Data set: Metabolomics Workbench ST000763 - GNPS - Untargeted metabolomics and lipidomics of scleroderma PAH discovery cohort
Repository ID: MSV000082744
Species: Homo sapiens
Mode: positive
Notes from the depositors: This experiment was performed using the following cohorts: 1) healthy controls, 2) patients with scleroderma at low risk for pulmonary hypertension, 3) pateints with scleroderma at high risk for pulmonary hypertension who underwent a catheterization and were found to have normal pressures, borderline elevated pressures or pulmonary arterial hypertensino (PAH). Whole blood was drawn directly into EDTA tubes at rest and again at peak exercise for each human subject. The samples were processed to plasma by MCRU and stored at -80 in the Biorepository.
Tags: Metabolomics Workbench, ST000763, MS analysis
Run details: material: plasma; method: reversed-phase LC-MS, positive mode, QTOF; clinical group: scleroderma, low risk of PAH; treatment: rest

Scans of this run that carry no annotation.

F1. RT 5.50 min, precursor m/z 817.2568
M/Z | INTENSITY
--- | ---
184.0731 | 106
219.1747 | 58
730.5383 | 999
817.2561 | 393

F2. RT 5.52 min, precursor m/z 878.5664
M/Z | INTENSITY
--- | ---
601.5178 | 999
861.5466 | 144
878.5606 | 543

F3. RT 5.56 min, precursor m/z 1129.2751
M/Z | INTENSITY
--- | ---
721.5934 | 124
725.5560 | 184
730.5404 | 223
737.5638 | 700
741.5386 | 285
752.5247 | 999
753.5289 | 398
776.5248 | 123
802.5295 | 125
806.5128 | 320

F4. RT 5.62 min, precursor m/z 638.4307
M/Z | INTENSITY
--- | ---
88.1134 | 75
279.1124 | 45
335.1782 | 42
453.1268 | 59
509.1842 | 212
565.2476 | 197
621.3092 | 999
638.4310 | 436

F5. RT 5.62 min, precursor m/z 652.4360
M/Z | INTENSITY
--- | ---
102.1278 | 133
635.3621 | 999
652.4400 | 484

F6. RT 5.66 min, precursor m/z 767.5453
M/Z | INTENSITY
--- | ---
184.0730 | 169
595.4745 | 97
708.4933 | 71
719.4600 | 186
750.5337 | 49
756.5487 | 999
757.5537 | 83
767.5451 | 880

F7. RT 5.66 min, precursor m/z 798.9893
M/Z | INTENSITY
--- | ---
149.0236 | 151
184.0796 | 530
391.2828 | 585
613.5300 | 428
720.4418 | 199
778.5627 | 138
780.5331 | 379
780.5586 | 999
781.5409 | 69
799.0005 | 349

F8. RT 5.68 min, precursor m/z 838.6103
M/Z | INTENSITY
--- | ---
184.0726 | 115
780.5509 | 999
838.6010 | 260

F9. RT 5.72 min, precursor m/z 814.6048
M/Z | INTENSITY
--- | ---
184.0733 | 125
756.5526 | 999
814.6021 | 231

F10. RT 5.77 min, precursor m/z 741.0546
M/Z | INTENSITY
--- | ---
184.0722 | 401
542.4860 | 149
595.4705 | 91
666.4813 | 267
682.4523 | 240
703.5698 | 671
719.4616 | 111
725.5538 | 999
726.5571 | 60
741.0466 | 196

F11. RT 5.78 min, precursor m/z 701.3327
M/Z | INTENSITY
--- | ---
184.0731 | 999
683.5282 | 61
699.3101 | 102

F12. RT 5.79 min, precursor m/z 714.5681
M/Z | INTENSITY
--- | ---
184.0731 | 394
542.4903 | 202
573.4870 | 688
666.4813 | 368
703.5742 | 999
704.5775 | 99

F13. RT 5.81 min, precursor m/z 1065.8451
M/Z | INTENSITY
--- | ---
184.0731 | 151
542.4952 | 86
666.4807 | 131
703.5754 | 999
704.5804 | 53
725.5553 | 631
1065.8447 | 413

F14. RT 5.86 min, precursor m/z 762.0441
M/Z | INTENSITY
--- | ---
184.0734 | 360
621.4884 | 250
703.5519 | 165
703.5825 | 189
706.5351 | 148
744.5554 | 159
745.5595 | 157
756.5524 | 251
757.5699 | 171
762.0451 | 999

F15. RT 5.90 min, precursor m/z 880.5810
M/Z | INTENSITY
--- | ---
603.5349 | 999
863.5667 | 135
880.5861 | 231

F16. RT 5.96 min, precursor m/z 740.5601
M/Z | INTENSITY
--- | ---
184.0733 | 151
599.5020 | 514
681.5015 | 38
740.5513 | 999

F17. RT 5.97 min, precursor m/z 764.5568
M/Z | INTENSITY
--- | ---
184.0734 | 321
337.2740 | 78
623.5011 | 999

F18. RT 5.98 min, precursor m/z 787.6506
M/Z | INTENSITY
--- | ---
184.0734 | 337
646.4875 | 47
727.5730 | 78
728.4767 | 47
729.5875 | 999

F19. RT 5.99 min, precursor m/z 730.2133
M/Z | INTENSITY
--- | ---
184.0735 | 999
185.0767 | 114
712.5820 | 46

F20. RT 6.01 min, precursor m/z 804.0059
M/Z | INTENSITY
--- | ---
184.0714 | 711
185.0783 | 104
413.2649 | 201
621.4885 | 271
745.4468 | 111
745.4810 | 287
782.5617 | 728
783.5713 | 999
784.5340 | 94
784.5853 | 439

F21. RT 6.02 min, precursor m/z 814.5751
M/Z | INTENSITY
--- | ---
184.0732 | 163
627.5316 | 90
628.5366 | 121
629.5396 | 654
673.5143 | 73
756.5521 | 42
806.5667 | 999

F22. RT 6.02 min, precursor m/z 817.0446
M/Z | INTENSITY
--- | ---
184.0739 | 313
185.0771 | 51
645.4773 | 75
769.4715 | 63
806.5633 | 783
807.5676 | 745
808.5740 | 999
809.5748 | 646
810.5815 | 309

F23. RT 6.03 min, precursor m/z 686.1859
M/Z | INTENSITY
--- | ---
207.0335 | 61
223.0645 | 120
267.0007 | 89
281.0508 | 265
297.0798 | 117
355.0696 | 652
371.0999 | 476
429.0876 | 143
669.1514 | 64
686.1799 | 999

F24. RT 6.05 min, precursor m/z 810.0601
M/Z | INTENSITY
--- | ---
184.0736 | 999
185.0766 | 228
186.0780 | 99

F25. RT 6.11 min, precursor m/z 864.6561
M/Z | INTENSITY
--- | ---
184.0736 | 119
522.5196 | 96
540.5317 | 175
804.5371 | 50
806.5663 | 999

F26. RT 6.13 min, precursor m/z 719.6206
M/Z | INTENSITY
--- | ---
184.0733 | 999
185.0762 | 317
186.0776 | 134
701.5860 | 49

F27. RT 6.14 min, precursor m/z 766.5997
M/Z | INTENSITY
--- | ---
184.0731 | 674
625.5087 | 152
758.5677 | 999

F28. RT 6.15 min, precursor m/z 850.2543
M/Z | INTENSITY
--- | ---
281.0523 | 131
341.0193 | 115
355.0692 | 440
371.0992 | 245
429.0960 | 90
445.1208 | 208
503.1063 | 85
782.5618 | 179
815.2100 | 89
850.2504 | 999

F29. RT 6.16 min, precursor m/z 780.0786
M/Z | INTENSITY
--- | ---
184.0734 | 513
185.0772 | 64
597.4846 | 137
721.4790 | 190
758.5670 | 666
759.5734 | 999
760.5736 | 520

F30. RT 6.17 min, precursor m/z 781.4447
M/Z | INTENSITY
--- | ---
146.9807 | 61
184.0735 | 999
576.5068 | 154
597.4863 | 137
598.4890 | 513
621.4847 | 56
721.4767 | 135
722.4793 | 607
758.5714 | 362

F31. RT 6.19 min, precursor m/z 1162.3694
M/Z | INTENSITY
--- | ---
184.0727 | 93
758.5676 | 999
759.5733 | 130
782.5700 | 75
783.5742 | 66
808.5827 | 482
809.5797 | 70

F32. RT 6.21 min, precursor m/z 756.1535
M/Z | INTENSITY
--- | ---
125.0013 | 53
184.0733 | 999
185.0788 | 65

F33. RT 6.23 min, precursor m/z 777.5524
M/Z | INTENSITY
--- | ---
184.0743 | 26
478.3284 | 80
502.3300 | 108
575.4987 | 41
592.5333 | 26
649.4224 | 44
664.2694 | 15
737.4422 | 25
758.5638 | 24
777.5417 | 999

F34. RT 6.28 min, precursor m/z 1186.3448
M/Z | INTENSITY
--- | ---
184.0733 | 154
746.5616 | 149
758.5613 | 246
780.5471 | 539
784.5773 | 527
806.5660 | 733
807.5760 | 216
808.5860 | 574
830.5614 | 387
1186.3419 | 999

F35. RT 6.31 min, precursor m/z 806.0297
M/Z | INTENSITY
--- | ---
184.0732 | 799
185.0753 | 91
601.5198 | 122
623.5014 | 400
746.4948 | 70
747.4919 | 499
747.5475 | 71
784.5814 | 596
785.5903 | 999
786.5899 | 602

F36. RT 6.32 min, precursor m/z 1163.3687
M/Z | INTENSITY
--- | ---
184.0734 | 98
758.5675 | 511
759.5698 | 92
784.5847 | 999
785.5875 | 125
786.5809 | 45
1163.3607 | 42

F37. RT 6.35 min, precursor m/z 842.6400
M/Z | INTENSITY
--- | ---
184.0735 | 125
784.5825 | 999
842.6318 | 271

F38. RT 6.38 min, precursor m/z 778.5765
M/Z | INTENSITY
--- | ---
184.0732 | 116
637.5176 | 405
772.5807 | 35
778.5649 | 999

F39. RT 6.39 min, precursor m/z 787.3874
M/Z | INTENSITY
--- | ---
184.0737 | 999
185.0765 | 435
186.0782 | 289
187.0808 | 40
784.5854 | 48
785.0803 | 46

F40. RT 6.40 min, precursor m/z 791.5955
M/Z | INTENSITY
--- | ---
184.0735 | 143
605.5495 | 97
606.5541 | 999
650.5217 | 328

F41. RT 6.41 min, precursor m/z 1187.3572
M/Z | INTENSITY
--- | ---
184.0728 | 81
747.4786 | 50
772.5836 | 216
784.5808 | 999
785.5862 | 165
806.5634 | 854
807.5631 | 71
808.5805 | 64
1187.3513 | 421

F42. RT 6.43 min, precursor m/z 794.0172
M/Z | INTENSITY
--- | ---
184.0736 | 999
185.0773 | 137
605.5491 | 54
652.5372 | 53
784.5826 | 390
785.5847 | 644
786.5900 | 289

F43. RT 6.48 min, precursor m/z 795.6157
M/Z | INTENSITY
--- | ---
184.0737 | 999
185.0762 | 174
186.0780 | 80
579.5323 | 924
606.5508 | 335
612.5015 | 351
654.5439 | 97
736.4959 | 451
737.5815 | 89
778.5621 | 166

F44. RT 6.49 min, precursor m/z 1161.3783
M/Z | INTENSITY
--- | ---
184.0735 | 468
734.5654 | 527
735.5700 | 525
742.5764 | 999
743.5726 | 701
753.5811 | 438
768.5875 | 364
773.5829 | 340
810.6144 | 343
811.5994 | 681

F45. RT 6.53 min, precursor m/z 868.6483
M/Z | INTENSITY
--- | ---
184.0731 | 112
768.5866 | 94
810.5969 | 999
868.6490 | 247

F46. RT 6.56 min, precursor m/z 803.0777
M/Z | INTENSITY
--- | ---
184.0719 | 355
744.5892 | 999
745.5978 | 200
760.5803 | 786
761.5922 | 125
772.5900 | 87
782.5676 | 61
783.5580 | 92
794.5818 | 176
803.0742 | 620

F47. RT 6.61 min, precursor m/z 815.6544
M/Z | INTENSITY
--- | ---
184.0724 | 386
185.0748 | 49
630.5513 | 90
758.5625 | 87
759.5663 | 999

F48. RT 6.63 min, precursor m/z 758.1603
M/Z | INTENSITY
--- | ---
184.0732 | 999
185.0765 | 61

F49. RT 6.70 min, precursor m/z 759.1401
M/Z | INTENSITY
--- | ---
184.0734 | 999
185.0762 | 130

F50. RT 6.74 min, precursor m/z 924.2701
M/Z | INTENSITY
--- | ---
281.0499 | 50
341.0215 | 96
355.0739 | 282
371.1017 | 198
429.0810 | 123
445.1111 | 175
811.5915 | 49
889.1954 | 62
889.2446 | 69
924.2603 | 999

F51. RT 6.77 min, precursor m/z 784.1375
M/Z | INTENSITY
--- | ---
184.0731 | 999
185.0730 | 54

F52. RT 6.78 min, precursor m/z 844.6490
M/Z | INTENSITY
--- | ---
184.0734 | 126
786.5979 | 999

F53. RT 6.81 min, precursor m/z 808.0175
M/Z | INTENSITY
--- | ---
184.0734 | 430
185.0765 | 48
603.5340 | 42
625.5166 | 109
749.5042 | 133
786.5993 | 737
787.5988 | 999
788.6061 | 396

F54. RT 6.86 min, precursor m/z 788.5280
M/Z | INTENSITY
--- | ---
125.0002 | 48
184.0731 | 999
185.0761 | 490
186.0778 | 222
786.0870 | 83

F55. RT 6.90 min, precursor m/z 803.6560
M/Z | INTENSITY
--- | ---
184.0735 | 238
413.2679 | 19
720.5819 | 21
744.5916 | 27
745.5901 | 343
774.5987 | 15
785.6498 | 22
803.6575 | 999

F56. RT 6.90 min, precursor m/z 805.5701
M/Z | INTENSITY
--- | ---
184.0726 | 934
185.0769 | 223
502.3267 | 192
620.5667 | 157
718.5742 | 152
746.4907 | 175
746.5378 | 367
746.5911 | 224
747.6102 | 999
774.5897 | 189

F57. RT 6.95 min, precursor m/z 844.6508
M/Z | INTENSITY
--- | ---
184.0735 | 258
604.5334 | 51
745.5601 | 48
786.5989 | 999

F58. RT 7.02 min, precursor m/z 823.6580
M/Z | INTENSITY
--- | ---
184.0735 | 823
185.0767 | 109
651.5314 | 96
775.5244 | 137
812.6144 | 999
813.6194 | 107

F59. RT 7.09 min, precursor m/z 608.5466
M/Z | INTENSITY
--- | ---
311.2583 | 669
337.2739 | 594
573.4873 | 999
591.4996 | 261

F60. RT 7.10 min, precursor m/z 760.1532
M/Z | INTENSITY
--- | ---
184.0737 | 999
185.0767 | 53

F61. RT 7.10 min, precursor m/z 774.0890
M/Z | INTENSITY
--- | ---
184.0733 | 999
185.0755 | 167
186.0760 | 43
602.5175 | 56
632.5564 | 131
633.5630 | 53
725.5139 | 57
762.5986 | 748
763.6011 | 633
774.0880 | 225

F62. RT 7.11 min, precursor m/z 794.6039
M/Z | INTENSITY
--- | ---
184.0730 | 170
526.3290 | 7
653.5483 | 177
735.5292 | 9
794.5991 | 999

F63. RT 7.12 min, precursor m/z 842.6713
M/Z | INTENSITY
--- | ---
184.0722 | 288
782.6210 | 47
783.5253 | 51
784.5861 | 51
786.5991 | 999

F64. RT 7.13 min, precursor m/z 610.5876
M/Z | INTENSITY
--- | ---
59.0631 | 164
311.2578 | 77
312.2601 | 108
313.2690 | 62
337.2784 | 60
338.2741 | 122
339.2783 | 96
575.4926 | 595
593.5255 | 72
610.5848 | 999

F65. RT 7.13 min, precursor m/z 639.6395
M/Z | INTENSITY
--- | ---
88.1141 | 390
252.2652 | 33
264.2629 | 73
312.2997 | 49
516.5210 | 44
534.5076 | 85
534.5294 | 76
552.5388 | 131
622.3212 | 60
639.6325 | 999

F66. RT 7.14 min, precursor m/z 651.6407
M/Z | INTENSITY
--- | ---
264.2673 | 359
282.2846 | 47
516.5118 | 80
534.5211 | 999
552.5346 | 372
651.6368 | 276

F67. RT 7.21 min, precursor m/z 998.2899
M/Z | INTENSITY
--- | ---
281.0514 | 58
341.0194 | 80
355.0687 | 199
371.1009 | 180
429.0894 | 138
445.1174 | 136
503.1119 | 72
811.6664 | 32
963.2483 | 132
998.2870 | 999

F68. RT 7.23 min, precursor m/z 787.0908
M/Z | INTENSITY
--- | ---
184.0736 | 999
185.0761 | 160

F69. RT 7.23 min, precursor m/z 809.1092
M/Z | INTENSITY
--- | ---
184.0738 | 394
580.5339 | 141
624.5626 | 200
625.5723 | 678
748.5488 | 250
748.5737 | 203
749.5652 | 999
750.5646 | 280
751.5234 | 106
809.1140 | 239

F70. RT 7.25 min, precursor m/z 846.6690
M/Z | INTENSITY
--- | ---
184.0735 | 157
788.6150 | 999

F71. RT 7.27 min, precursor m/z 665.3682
M/Z | INTENSITY
--- | ---
215.1425 | 159
271.2038 | 80
279.1119 | 71
335.1792 | 66
361.0995 | 89
511.2058 | 129
567.2637 | 669
605.3127 | 362
623.3256 | 999
665.3695 | 442

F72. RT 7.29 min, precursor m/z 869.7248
M/Z | INTENSITY
--- | ---
184.0729 | 204
811.6654 | 999
813.6167 | 244

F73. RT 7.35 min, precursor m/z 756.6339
M/Z | INTENSITY
--- | ---
184.0732 | 42
236.2375 | 189
264.2666 | 57
558.5572 | 118
576.5683 | 482
594.5847 | 68
615.5626 | 177
738.6227 | 999
756.6272 | 518

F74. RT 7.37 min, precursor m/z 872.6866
M/Z | INTENSITY
--- | ---
184.0732 | 120
814.6305 | 999

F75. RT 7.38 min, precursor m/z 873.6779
M/Z | INTENSITY
--- | ---
184.0734 | 118
786.5970 | 42
814.6292 | 74
815.6316 | 999
873.6673 | 583

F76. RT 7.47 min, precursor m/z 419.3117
M/Z | INTENSITY
--- | ---
71.0909 | 31
149.0243 | 108
162.9491 | 112
184.0700 | 68
222.0202 | 68
262.2544 | 117
402.3402 | 28
410.2979 | 161
410.3155 | 28
419.3125 | 999

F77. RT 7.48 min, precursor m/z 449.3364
M/Z | INTENSITY
--- | ---
59.0633 | 667
162.9470 | 106
262.2562 | 60
350.3335 | 31
410.3072 | 134
419.3116 | 665
419.8101 | 51
449.3385 | 999

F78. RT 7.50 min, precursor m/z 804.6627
M/Z | INTENSITY
--- | ---
184.0722 | 999
185.0755 | 149
186.0791 | 71
387.2898 | 111
413.2648 | 192
414.2635 | 145
745.4814 | 83
745.6033 | 94
746.6041 | 209
799.6732 | 110

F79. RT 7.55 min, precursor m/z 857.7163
M/Z | INTENSITY
--- | ---
184.0733 | 179
799.6664 | 999
857.7157 | 288

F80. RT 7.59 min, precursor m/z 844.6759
M/Z | INTENSITY
--- | ---
184.0726 | 281
682.6248 | 41
785.5434 | 178
786.5986 | 999
788.6100 | 283
788.6501 | 66

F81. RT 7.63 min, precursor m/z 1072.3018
M/Z | INTENSITY
--- | ---
281.0520 | 32
341.0155 | 33
355.0690 | 129
371.1022 | 140
429.0873 | 90
445.1165 | 98
503.1035 | 41
1037.2433 | 32
1037.2761 | 56
1072.3009 | 999

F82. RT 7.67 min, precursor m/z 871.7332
M/Z | INTENSITY
--- | ---
184.0735 | 168
813.6827 | 999
871.7352 | 164

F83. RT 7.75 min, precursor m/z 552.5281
M/Z | INTENSITY
--- | ---
264.2683 | 999
282.2808 | 377
516.5155 | 110
534.5297 | 735
552.5257 | 916

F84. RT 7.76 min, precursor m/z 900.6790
M/Z | INTENSITY
--- | ---
184.0738 | 113
813.6827 | 259
842.6537 | 33
900.6807 | 999

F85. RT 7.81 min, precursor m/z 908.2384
M/Z | INTENSITY
--- | ---
266.9980 | 19
281.0503 | 54
297.0843 | 22
341.0180 | 57
355.0687 | 162
371.0999 | 196
429.0867 | 88
445.1162 | 113
850.6672 | 143
908.2346 | 999

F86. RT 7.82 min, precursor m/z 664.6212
M/Z | INTENSITY
--- | ---
339.2935 | 185
341.2956 | 254
364.2934 | 210
496.2621 | 305
608.3961 | 425
629.5360 | 999
646.5898 | 189
646.6146 | 216
647.5524 | 618
664.6259 | 630

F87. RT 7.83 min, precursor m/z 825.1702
M/Z | INTENSITY
--- | ---
184.0727 | 963
641.6006 | 649
684.5980 | 247
765.5830 | 782
766.5837 | 284
776.5871 | 259
813.6824 | 999
814.6588 | 171
814.6910 | 753
815.6945 | 182

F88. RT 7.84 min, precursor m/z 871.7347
M/Z | INTENSITY
--- | ---
184.0728 | 146
813.6814 | 999
871.7302 | 367

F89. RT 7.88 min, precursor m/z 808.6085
M/Z | INTENSITY
--- | ---
184.0728 | 478
337.2745 | 311
472.3560 | 262
624.6172 | 53
625.5164 | 229
625.6309 | 259
667.6010 | 999
748.6234 | 89
749.5051 | 287
749.6225 | 607

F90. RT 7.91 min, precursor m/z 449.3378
M/Z | INTENSITY
--- | ---
59.0632 | 535
411.3165 | 25
419.7968 | 25
420.3129 | 150
420.3295 | 43
428.8094 | 40
449.3363 | 999

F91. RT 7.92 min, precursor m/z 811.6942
M/Z | INTENSITY
--- | ---
184.0732 | 630
185.0758 | 48
264.2682 | 76
265.2707 | 57
613.6070 | 87
628.5931 | 94
630.6191 | 61
631.6192 | 327
752.5842 | 265
793.6674 | 999

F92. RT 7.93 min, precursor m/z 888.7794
M/Z | INTENSITY
--- | ---
184.0728 | 131
801.6794 | 999
829.5652 | 67
888.7817 | 98

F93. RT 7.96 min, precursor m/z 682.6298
M/Z | INTENSITY
--- | ---
88.0774 | 41
88.1136 | 301
497.2625 | 60
577.5790 | 74
595.5821 | 61
646.6052 | 32
664.6240 | 163
665.4515 | 166
665.5683 | 33
682.6265 | 999

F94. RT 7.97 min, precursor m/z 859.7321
M/Z | INTENSITY
--- | ---
184.0725 | 222
801.6775 | 999
823.6581 | 48

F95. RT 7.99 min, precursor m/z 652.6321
M/Z | INTENSITY
--- | ---
59.0638 | 110
236.2429 | 29
337.2684 | 34
355.3025 | 61
379.2799 | 36
576.5712 | 51
617.5464 | 99
634.6016 | 70
643.5247 | 123
652.6306 | 999

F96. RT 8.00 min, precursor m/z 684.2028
M/Z | INTENSITY
--- | ---
207.0316 | 38
221.0845 | 69
266.9990 | 30
281.0504 | 44
295.1024 | 19
341.0172 | 239
355.0697 | 158
400.9827 | 33
429.0876 | 378
684.1997 | 999

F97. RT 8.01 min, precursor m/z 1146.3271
M/Z | INTENSITY
--- | ---
281.0521 | 40
341.0216 | 33
355.0675 | 140
371.0992 | 105
429.0847 | 100
445.1174 | 89
503.1047 | 48
519.1276 | 22
1111.2838 | 114
1146.3207 | 999

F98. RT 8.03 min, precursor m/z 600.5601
M/Z | INTENSITY
--- | ---
177.1133 | 12
299.2556 | 20
313.2736 | 118
327.2899 | 98
341.3068 | 18
383.3103 | 39
415.2530 | 37
439.3811 | 22
565.5146 | 255
600.5659 | 999

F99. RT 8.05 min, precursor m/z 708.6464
M/Z | INTENSITY
--- | ---
88.0779 | 129
88.1137 | 999
89.1171 | 64
262.2512 | 48
495.2697 | 46
591.5897 | 56
593.5469 | 52
603.5850 | 289
621.6042 | 97
663.4579 | 98

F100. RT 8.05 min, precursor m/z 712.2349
M/Z | INTENSITY
--- | ---
88.1123 | 145
369.3365 | 296
369.3554 | 741
439.3376 | 242
643.5114 | 783
652.1365 | 394
667.5848 | 398
671.2594 | 999
694.5773 | 203

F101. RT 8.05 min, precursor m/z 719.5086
M/Z | INTENSITY
--- | ---
262.2521 | 216
321.2092 | 103
584.5758 | 75
602.5864 | 999
620.5970 | 326
628.6033 | 54
659.4901 | 194

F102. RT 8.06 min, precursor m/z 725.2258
M/Z | INTENSITY
--- | ---
151.0716 | 54
335.1239 | 105
413.2857 | 54
608.5746 | 87
643.5330 | 999
643.5794 | 112
666.4715 | 137
725.2194 | 555

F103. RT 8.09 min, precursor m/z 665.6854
M/Z | INTENSITY
--- | ---
338.2779 | 79
339.2892 | 173
340.2923 | 181
365.3058 | 157
366.3086 | 196
367.3202 | 77
368.3242 | 108
602.5837 | 91
630.5507 | 999
648.5624 | 279

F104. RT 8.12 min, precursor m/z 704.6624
M/Z | INTENSITY
--- | ---
59.0636 | 102
184.0743 | 497
185.0776 | 79
261.2585 | 20
335.2207 | 29
369.3506 | 47
589.5347 | 31
628.6017 | 47
686.5248 | 25
704.6614 | 999

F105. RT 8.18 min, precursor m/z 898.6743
M/Z | INTENSITY
--- | ---
655.6147 | 32
779.6087 | 85
815.6926 | 42
837.6764 | 38
838.6799 | 710
839.5927 | 123
898.6643 | 999

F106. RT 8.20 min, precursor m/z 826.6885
M/Z | INTENSITY
--- | ---
184.0733 | 329
654.6160 | 101
778.6050 | 262
815.6964 | 999
816.7092 | 44

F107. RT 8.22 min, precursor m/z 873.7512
M/Z | INTENSITY
--- | ---
184.0725 | 156
786.5980 | 77
815.6981 | 999
873.7457 | 247

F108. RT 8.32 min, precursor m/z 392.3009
M/Z | INTENSITY
--- | ---
149.0235 | 999
150.0271 | 540
167.0344 | 113
168.0367 | 54
280.1645 | 76

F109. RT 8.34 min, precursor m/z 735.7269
M/Z | INTENSITY
--- | ---
88.1136 | 178
102.1272 | 34
184.0734 | 26
264.2649 | 28
618.5936 | 34
618.6164 | 84
630.6158 | 148
636.6234 | 88
648.6359 | 80
735.7341 | 999

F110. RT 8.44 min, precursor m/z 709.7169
M/Z | INTENSITY
--- | ---
88.1133 | 359
236.2363 | 20
264.2664 | 35
586.5917 | 25
604.5999 | 292
622.6091 | 126
709.7156 | 999

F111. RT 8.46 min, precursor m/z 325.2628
M/Z | INTENSITY
--- | ---
84.0843 | 111
88.1132 | 999
127.0818 | 85
196.1373 | 151
208.1758 | 168
223.1076 | 199
242.1443 | 84
242.1794 | 101
308.2547 | 189
325.2614 | 400

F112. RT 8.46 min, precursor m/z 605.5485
M/Z | INTENSITY
--- | ---
224.2394 | 77
236.2367 | 999
237.2396 | 689
254.2491 | 132
255.2472 | 93
264.2677 | 262
265.2728 | 229
279.1096 | 101
575.5973 | 82
587.5922 | 528

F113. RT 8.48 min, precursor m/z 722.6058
M/Z | INTENSITY
--- | ---
236.2363 | 63
237.2399 | 60
319.2263 | 105
369.3489 | 935
604.5940 | 66
605.6000 | 480
607.5651 | 114
623.6146 | 194
687.5645 | 86
722.5978 | 999

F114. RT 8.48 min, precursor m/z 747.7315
M/Z | INTENSITY
--- | ---
262.2511 | 66
264.2676 | 126
612.6022 | 70
630.6143 | 999
648.6249 | 323
747.7321 | 269

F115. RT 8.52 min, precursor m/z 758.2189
M/Z | INTENSITY
--- | ---
147.0651 | 19
207.0311 | 16
221.0834 | 37
281.0507 | 180
341.0166 | 83
355.0694 | 55
415.0363 | 58
429.0869 | 102
503.1054 | 137
758.2189 | 999

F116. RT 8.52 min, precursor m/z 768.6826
M/Z | INTENSITY
--- | ---
88.1124 | 132
184.0722 | 172
282.2762 | 176
310.3148 | 53
389.3018 | 128
579.5369 | 106
627.5017 | 39
627.5349 | 353
706.5875 | 45
768.6806 | 999

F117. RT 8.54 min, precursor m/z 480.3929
M/Z | INTENSITY
--- | ---
88.1129 | 796
89.1171 | 343
90.1217 | 56
463.3895 | 70
480.3913 | 999

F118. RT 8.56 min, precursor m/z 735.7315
M/Z | INTENSITY
--- | ---
88.1135 | 252
262.2525 | 33
278.2838 | 22
600.6112 | 17
612.6061 | 19
618.6157 | 181
630.6171 | 197
636.6265 | 59
648.6268 | 91
735.7319 | 999
